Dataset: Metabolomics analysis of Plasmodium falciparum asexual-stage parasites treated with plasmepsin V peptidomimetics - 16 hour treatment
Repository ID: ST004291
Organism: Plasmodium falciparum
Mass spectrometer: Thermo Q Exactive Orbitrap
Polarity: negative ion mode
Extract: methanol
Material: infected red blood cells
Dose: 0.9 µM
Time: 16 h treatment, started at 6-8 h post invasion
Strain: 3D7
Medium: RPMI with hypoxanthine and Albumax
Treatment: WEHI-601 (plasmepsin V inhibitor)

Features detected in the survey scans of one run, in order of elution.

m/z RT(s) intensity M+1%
172.917 802 2.3e5 -
139.040 802 1.1e5 -
275.075 802 6.1e4 -
228.099 803 1.6e5 -
175.073 804 2.4e5 8
368.038 804 2.4e5 14
134.047 804 6.7e4 -
220.887 805 2.4e5 -
405.994 805 6.5e4 -
245.078 806 1.2e5 -
254.863 806 6.3e4 -
384.012 807 1.6e5 15
90.971 808 2.1e5 -
459.257 808 6.9e4 -
154.916 808 6.1e4 -
724.081 809 8.1e4 32
236.861 809 5.9e4 -
260.071 810 1.3e5 -
762.036 810 5.7e4 36
158.535 810 5.6e4 -
722.044 811 8.9e4 -
778.008 811 6.5e4 -
123.902 812 2.4e5 -
740.051 812 2.3e5 34
358.210 812 7.2e4 -
1009.169 812 6.9e4 -
248.033 813 2.3e5 14
873.192 813 6.3e4 28
185.093 813 6.1e4 -
121.030 814 3.4e5 -
562.036 814 2.0e5 19
125.900 814 1.3e5 -
756.025 815 1.6e5 -
211.084 815 6.6e4 -
115.076 815 5.6e4 -
242.067 815 5.5e4 -
166.023 816 1.9e5 -
993.661 816 1.3e5 66
199.170 816 7.0e4 -
1012.637 816 6.7e4 105
259.021 816 7.9e4 -
244.067 816 7.2e4 -
181.041 816 5.7e4 -
347.120 817 1.7e5 -
882.140 817 1.3e5 36
325.185 817 7.0e4 -
758.022 817 6.6e4 -
720.062 819 1.4e5 30
237.029 819 1.3e5 -
89.024 819 1.0e5 -
371.137 819 7.8e4 -
95.986 819 7.0e4 -
203.054 820 3.1e5 -
224.056 820 2.7e5 9
211.001 820 2.1e5 -
363.151 820 1.1e5 -
181.045 820 9.3e4 -
195.021 820 8.0e4 -
181.103 820 7.6e4 -
195.086 820 7.3e4 -
545.196 820 5.8e4 -
233.007 820 5.7e4 -
736.035 821 2.1e5 27
576.031 822 1.4e5 -
918.115 822 1.1e5 -
163.061 823 1.6e5 -
257.002 823 1.1e5 -
276.986 823 1.1e5 -
292.960 823 8.4e4 -
241.027 823 7.3e4 -
312.963 823 7.0e4 -
255.005 824 2.9e5 -
239.030 824 1.9e5 -
378.133 824 1.2e5 -
437.083 824 6.9e4 -
253.009 824 6.7e4 -
330.935 824 6.5e4 -
328.937 825 9.1e4 -
181.098 825 6.4e4 -
181.055 826 1.3e5 -
135.895 826 1.1e5 -
385.116 826 8.1e4 -
487.233 826 7.0e4 -
404.867 826 6.5e4 -
217.027 827 3.3e5 -
399.128 827 2.6e5 -
189.088 827 2.0e5 -
424.869 827 7.2e4 -
546.993 827 6.0e4 -
290.982 828 3.2e5 -
136.892 828 2.9e5 -
366.911 828 2.4e5 -
305.045 828 2.3e5 -
171.006 828 1.6e5 -
268.984 828 1.4e5 -
368.908 828 1.4e5 -
348.940 828 1.2e5 -
195.036 828 9.7e4 -
302.746 828 9.0e4 -
391.109 828 7.7e4 -
177.041 828 7.7e4 -
438.846 828 6.2e4 -
548.989 828 5.9e4 -
270.981 828 5.7e4 -
221.050 829 2.5e5 -
292.978 829 2.1e5 -
440.843 829 1.5e5 -
350.937 829 1.1e5 -
401.125 829 1.1e5 -
219.068 829 1.1e5 -
231.099 829 1.1e5 -
442.841 829 7.0e4 -
294.976 829 6.5e4 -
319.100 829 5.8e4 -
219.074 830 7.4e4 -
265.033 830 7.0e4 -
292.072 831 2.4e5 -
364.914 831 2.2e5 -
426.867 831 6.0e4 -
319.990 831 5.9e4 -
256.095 831 5.5e4 -
92.928 832 2.7e5 -
488.236 832 1.1e5 -
334.072 832 8.2e4 -
99.970 832 7.3e4 -
195.027 832 6.6e4 -
96.979 832 5.7e4 -
412.031 833 2.1e5 -
166.861 833 1.1e5 -
219.023 833 8.3e4 -
348.987 833 6.1e4 -
318.720 833 2.0e5 -
430.043 833 1.8e5 -
533.106 833 1.4e5 -
162.839 833 1.3e5 -
242.080 833 1.0e5 -
300.749 833 8.6e4 -
294.070 833 7.5e4 -
219.087 833 6.6e4 -
170.855 833 5.7e4 -
94.925 834 2.6e5 -
228.099 834 2.0e5 -
468.583 834 6.7e4 -
92.928 835 3.2e5 -
330.077 835 2.7e5 10
316.723 835 2.7e5 -
217.020 835 1.8e5 -
242.790 835 1.6e5 -
168.858 835 1.2e5 -
144.870 835 1.2e5 -
96.961 835 9.5e4 -
240.793 835 9.2e4 -
545.038 835 7.1e4 -
420.110 835 6.8e4 -
285.046 835 6.5e4 -
386.103 835 5.9e4 -
620.970 835 5.8e4 -
334.694 836 2.8e5 -
248.054 836 1.6e5 -
406.630 836 1.3e5 -
128.901 836 1.1e5 -
245.043 836 9.5e4 -
320.718 836 8.9e4 -
244.787 836 8.8e4 -
482.559 836 8.6e4 -
210.932 836 7.0e4 -
618.972 836 6.3e4 -
147.030 836 6.1e4 -
394.651 836 6.0e4 -
164.839 836 5.7e4 -
209.067 837 2.6e5 -
418.112 837 2.2e5 -
239.077 837 2.2e5 -
186.829 837 2.0e5 -
336.691 837 1.5e5 -
126.904 837 1.5e5 -
96.980 837 1.2e5 -
296.729 837 7.9e4 -
294.732 837 7.7e4 -
540.518 837 7.1e4 -
466.585 837 6.9e4 -
94.925 838 2.5e5 -
330.700 838 2.0e5 -
278.054 838 1.9e5 16
208.935 838 1.7e5 -
314.726 838 1.4e5 -
146.867 838 1.2e5 -
390.656 838 1.0e5 -
392.653 838 9.9e4 -
410.624 838 8.9e4 -
480.562 838 7.7e4 -
484.557 838 7.5e4 -
404.632 838 7.2e4 -
148.864 838 6.1e4 -
408.627 839 1.3e5 -
108.937 839 9.8e4 -
171.139 839 6.6e4 -
196.064 840 6.9e4 -
221.154 840 6.1e4 -
182.834 841 3.4e5 -
112.896 841 3.0e5 -
256.767 841 2.7e5 -
260.761 841 2.7e5 -
410.124 841 6.4e4 -
168.025 842 2.9e5 -
347.075 842 2.6e5 -
97.973 842 2.1e5 -
262.759 842 1.1e5 -
249.109 842 1.0e5 -
220.799 842 7.4e4 -
175.061 843 1.4e5 -
215.116 843 9.6e4 -
440.825 843 9.5e4 -
112.986 843 7.8e4 -
364.895 844 2.1e5 -
717.478 844 1.6e5 -
438.828 844 1.1e5 -
597.388 844 9.6e4 -
203.985 844 7.3e4 -
162.839 845 2.7e5 -
567.828 845 1.6e5 -
371.218 845 1.3e5 -
491.898 846 2.6e5 -
174.829 846 2.2e5 -
98.974 846 2.0e5 -
171.832 846 2.0e5 -
389.834 846 1.2e5 -
198.077 846 5.6e4 -
401.991 847 1.2e5 -
193.035 847 1.0e5 -
317.898 847 6.7e4 -
169.834 848 3.3e5 -
217.066 848 3.0e5 -
217.001 848 1.4e5 -
488.345 848 7.2e4 -
149.009 848 7.1e4 -
262.141 849 3.4e5 -
167.837 849 3.2e5 -
362.898 849 2.2e5 -
218.067 849 1.9e5 -
216.989 849 1.9e5 -
549.034 849 1.4e5 -
217.058 849 1.3e5 -
475.924 849 6.0e4 -
306.040 850 2.9e5 -
420.035 850 1.5e5 -
263.017 850 1.5e5 -
366.893 850 1.3e5 -
112.986 850 1.2e5 -
254.078 850 1.1e5 -
297.108 850 1.1e5 -
130.067 850 7.2e4 -
493.968 850 6.0e4 -
397.094 851 1.8e5 -
651.117 851 1.8e5 -
391.831 851 1.2e5 -
663.087 851 1.2e5 -
342.053 851 1.2e5 -
453.941 851 7.0e4 -
228.099 851 6.7e4 -
217.013 852 2.5e5 -
613.161 852 2.5e5 -
493.895 852 2.2e5 -
132.946 852 1.4e5 -
288.066 852 1.3e5 -
689.073 852 1.2e5 -
551.031 852 6.8e4 -
565.831 852 6.8e4 -
371.041 852 5.9e4 -
387.837 852 5.6e4 -
419.962 853 3.3e5 -
328.059 853 2.5e5 -
313.904 853 1.7e5 -
277.928 853 1.4e5 -
422.033 853 1.3e5 -
455.938 853 1.0e5 -
264.137 853 1.0e5 -
143.046 853 5.7e4 -
306.106 854 1.9e5 -
136.863 854 1.9e5 -
310.126 855 2.9e5 -
315.901 855 1.9e5 -
306.135 855 1.6e5 -
90.971 855 1.2e5 -
495.964 855 9.5e4 -
103.999 855 5.5e4 -
92.933 856 2.0e5 -
205.992 856 2.0e5 -
366.109 856 1.1e5 -
401.991 856 9.5e4 -
136.923 857 3.0e5 -
190.039 857 1.2e5 -
168.067 857 9.5e4 -
168.018 858 3.3e5 -
250.093 858 1.6e5 -
96.963 858 1.0e5 -
252.988 858 9.6e4 -
569.824 858 7.7e4 -
353.857 858 6.9e4 -
231.062 859 1.5e5 -
227.995 859 1.2e5 -
489.142 859 6.9e4 -
192.968 859 6.2e4 -
487.233 859 6.1e4 -
230.019 860 2.5e5 -
220.032 860 2.0e5 -
241.950 860 8.3e4 -
313.128 860 8.3e4 -
215.068 861 1.1e5 -
246.814 862 9.7e4 -
152.012 862 9.4e4 -
248.811 862 8.3e4 -
144.946 862 7.3e4 -
172.882 863 1.2e5 -
267.974 863 6.9e4 -
234.882 863 5.8e4 -
228.848 863 1.6e5 -
122.985 863 8.7e4 -
174.879 863 6.2e4 -
200.070 863 5.8e4 -
230.846 864 8.7e4 -
282.015 865 1.4e5 -
196.926 865 1.3e5 -
272.838 865 6.8e4 -
219.979 866 1.2e5 -
310.794 866 1.0e5 -
381.969 866 8.3e4 -
257.934 866 7.9e4 -
312.791 866 6.7e4 -
155.065 868 2.9e5 -
192.018 868 2.1e5 -
110.985 869 1.7e5 -
142.917 869 5.9e4 -
246.062 870 2.6e5 -
144.976 870 6.1e4 -
261.073 871 3.4e5 15
258.982 871 1.6e5 -
140.919 871 6.5e4 -
155.059 871 6.0e4 -
260.980 873 1.7e5 -
146.025 873 1.7e5 -
100.986 873 1.1e5 -
377.880 873 9.5e4 -
256.236 873 8.3e4 -
118.964 873 6.1e4 -
757.426 874 7.8e4 19
285.049 875 9.5e4 -
267.963 875 8.2e4 -
90.028 875 6.2e4 -
166.023 876 1.7e5 -
459.825 876 1.0e5 -
223.994 876 7.0e4 -
544.878 876 6.4e4 -
168.028 877 1.8e5 -
421.870 877 1.7e5 -
125.900 877 1.5e5 -
146.030 877 1.1e5 -
342.000 877 7.1e4 -
516.063 877 6.7e4 -
305.940 877 6.2e4 -
161.057 877 6.1e4 -
506.922 877 5.8e4 -
294.179 877 5.7e4 -
406.966 878 3.2e5 8
321.130 878 2.8e5 20
598.383 878 1.6e5 41
323.912 878 1.4e5 -
202.004 878 1.3e5 -
554.020 878 7.4e4 -
285.956 878 7.1e4 -
759.424 878 6.9e4 -
423.868 878 6.3e4 -
624.986 878 6.1e4 -
379.956 878 6.0e4 -
587.030 879 9.7e4 -
274.033 879 6.0e4 -
629.932 879 5.5e4 -
402.021 880 3.2e5 9
211.001 880 2.6e5 -
281.979 880 2.2e5 -
147.043 880 1.7e5 -
87.009 880 1.3e5 -
293.979 880 1.0e5 -
549.073 880 9.2e4 -
439.976 880 6.2e4 -
149.046 881 2.5e5 -
136.999 881 1.1e5 -
741.503 881 7.8e4 -
129.019 881 7.3e4 -
311.990 881 7.2e4 -
146.026 881 2.0e5 -
582.085 881 1.5e5 -
366.109 881 1.2e5 -
193.035 881 1.2e5 -
130.087 881 9.4e4 -
304.044 881 6.5e4 -
144.038 881 6.3e4 -
128.960 882 1.3e5 -
300.049 882 8.1e4 -
141.968 882 7.6e4 -
